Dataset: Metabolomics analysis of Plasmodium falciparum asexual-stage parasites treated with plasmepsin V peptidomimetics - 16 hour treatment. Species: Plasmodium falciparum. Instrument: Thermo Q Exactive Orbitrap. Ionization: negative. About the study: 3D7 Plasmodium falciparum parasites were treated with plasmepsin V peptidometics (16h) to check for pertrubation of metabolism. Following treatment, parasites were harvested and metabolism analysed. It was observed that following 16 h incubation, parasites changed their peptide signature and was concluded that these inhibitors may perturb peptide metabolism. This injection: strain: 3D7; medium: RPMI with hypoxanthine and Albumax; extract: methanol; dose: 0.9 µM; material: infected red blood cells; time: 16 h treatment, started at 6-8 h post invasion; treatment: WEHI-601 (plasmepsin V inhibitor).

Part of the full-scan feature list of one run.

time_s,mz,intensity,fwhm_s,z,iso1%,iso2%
393,696.777,2.0e5,101,-,-,-
393,614.802,8.7e4,26,-,-,-
393,979.344,8.7e4,9,-,-,-
393,789.550,6.4e4,8,-,-,-
393,1089.638,6.3e4,8,-,-,-
393,931.695,1.4e5,26,-,-,-
393,256.236,9.7e4,16,-,-,-
393,91.639,8.5e4,33,-,-,-
393,666.781,7.7e4,16,-,-,-
393,772.749,6.9e4,7,-,-,-
394,674.798,1.6e5,24,-,-,-
394,129.017,1.1e5,57,-,-,-
394,928.720,8.8e4,6,-,-,-
394,122.977,7.7e4,12,-,-,-
395,170.997,6.1e4,7,-,-,-
396,767.417,1.4e5,18,-,-,-
396,766.541,8.9e4,18,1,68,-
396,652.788,6.9e4,15,-,-,-
396,774.750,6.0e4,8,-,-,-
397,897.711,2.1e5,83,-,-,-
397,524.868,6.1e4,14,-,-,-
398,716.789,1.2e5,8,-,-,-
398,826.731,1.0e5,13,-,-,-
398,754.754,5.9e4,11,-,-,-
399,1049.988,6.6e4,17,-,-,-
399,1056.655,5.7e4,7,-,-,-
400,970.690,1.3e5,41,-,-,-
400,813.738,8.3e4,13,-,-,-
401,114.936,3.2e5,50,-,-,-
401,866.718,9.8e4,9,-,-,-
401,789.784,7.1e4,3,-,-,-
401,178.096,5.8e4,17,-,-,-
402,526.831,2.4e5,61,-,-,-
402,643.798,1.5e5,29,-,-,-
402,652.818,7.4e4,10,-,-,-
402,791.594,7.0e4,20,-,-,-
402,959.670,6.3e4,17,-,-,-
403,303.909,1.8e5,28,-,-,-
403,1037.658,6.1e4,18,-,-,-
404,792.748,8.4e4,7,-,-,-
